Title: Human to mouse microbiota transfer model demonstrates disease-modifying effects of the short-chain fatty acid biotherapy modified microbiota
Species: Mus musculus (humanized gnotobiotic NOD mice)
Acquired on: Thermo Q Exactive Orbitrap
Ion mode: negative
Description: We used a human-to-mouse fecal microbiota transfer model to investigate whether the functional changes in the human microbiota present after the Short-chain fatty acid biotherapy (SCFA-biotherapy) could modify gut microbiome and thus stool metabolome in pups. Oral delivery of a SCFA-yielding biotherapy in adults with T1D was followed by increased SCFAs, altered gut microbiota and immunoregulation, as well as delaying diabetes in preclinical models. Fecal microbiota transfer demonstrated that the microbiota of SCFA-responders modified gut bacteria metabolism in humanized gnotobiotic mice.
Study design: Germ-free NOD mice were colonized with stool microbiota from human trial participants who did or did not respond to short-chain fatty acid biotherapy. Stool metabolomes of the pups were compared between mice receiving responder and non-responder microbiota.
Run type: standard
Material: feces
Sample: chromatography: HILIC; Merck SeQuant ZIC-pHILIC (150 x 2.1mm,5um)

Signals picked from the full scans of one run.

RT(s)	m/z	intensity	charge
528	516.9828	9.9e4	1
528	438.9290	5.7e4	-
528	470.9766	5.6e4	-
528	622.9467	5.3e4	-
528	345.0480	5.0e4	-
528	281.0366	4.7e4	-
528	299.0373	3.3e4	-
528	215.1289	3.1e4	-
529	349.0448	1.4e5	1
529	455.0092	1.4e5	-
529	688.9184	6.4e4	-
529	327.0630	5.5e4	-
529	682.9051	4.0e4	-
529	666.9365	3.9e4	-
530	435.9213	4.0e4	-
530	209.0926	3.3e4	-
530	553.1140	3.0e4	-
531	582.9549	1.2e5	-
531	560.9730	6.3e4	-
531	405.9434	5.3e4	-
531	576.9410	4.1e4	-
531	446.9156	3.0e4	-
531	458.9262	3.8e4	-
531	402.9356	3.3e4	-
532	491.9116	4.0e4	2
533	159.0662	6.2e4	-
534	160.0403	5.9e4	-
535	208.0616	3.9e4	-
535	100.9920	3.2e4	-
536	185.0819	1.4e5	-
536	640.7787	3.1e4	-
539	221.0300	5.5e4	-
539	196.9354	3.1e4	-
539	303.9032	3.0e4	-
540	629.9024	3.0e4	-
541	144.0664	3.0e4	-
543	151.0627	1.2e5	-
544	161.0089	5.5e4	-
544	523.8181	5.4e4	-
544	195.0857	5.0e4	-
544	210.9860	3.6e4	-
544	401.3686	3.5e4	-
545	117.0192	1.3e5	-
545	89.0243	1.3e5	-
545	139.0070	7.3e4	-
545	516.7897	5.6e4	-
545	316.9500	3.5e4	-
545	246.9298	3.5e4	-
546	142.0508	5.7e4	-
546	320.9022	4.5e4	-
546	333.8861	3.9e4	-
546	135.9709	3.5e4	-
546	419.8734	3.1e4	-
546	289.9319	3.0e4	-
546	436.8441	3.0e4	-
547	417.9747	9.2e4	-
547	640.7786	5.4e4	-
547	405.0280	5.4e4	-
547	534.8158	4.3e4	-
547	147.0665	3.2e4	-
548	456.8326	1.5e5	-
548	152.0378	5.9e4	-
548	908.7044	4.8e4	-
548	331.8923	3.7e4	-
548	206.9397	3.7e4	-
548	662.7661	3.5e4	-
548	505.9906	3.5e4	-
549	410.8245	6.1e4	-
549	372.8596	5.9e4	-
549	611.9541	5.9e4	-
549	646.7775	5.5e4	-
549	301.0171	4.0e4	-
549	294.8861	3.8e4	-
549	248.9731	3.2e4	-
549	802.7402	3.7e4	-
549	316.0452	3.2e4	-
549	92.0654	3.1e4	-
550	718.7594	1.1e5	-
550	924.6718	6.6e4	-
550	315.0146	6.0e4	-
550	589.9101	5.6e4	-
550	348.3872	5.4e4	-
550	400.8954	4.2e4	-
550	381.8697	4.0e4	-
550	547.9504	3.9e4	-
550	451.3609	3.9e4	-
550	395.8540	3.6e4	-
550	354.0338	3.5e4	-
550	624.8022	3.5e4	-
550	579.8128	3.4e4	-
550	368.3836	3.3e4	-
551	228.0065	1.4e5	-
551	343.0721	5.5e4	-
551	124.0014	5.1e4	-
551	379.8814	4.1e4	-
551	613.7982	3.7e4	-
551	188.9480	3.3e4	-
551	424.0853	3.2e4	-
551	441.9869	3.1e4	-
551	481.9786	3.0e4	-
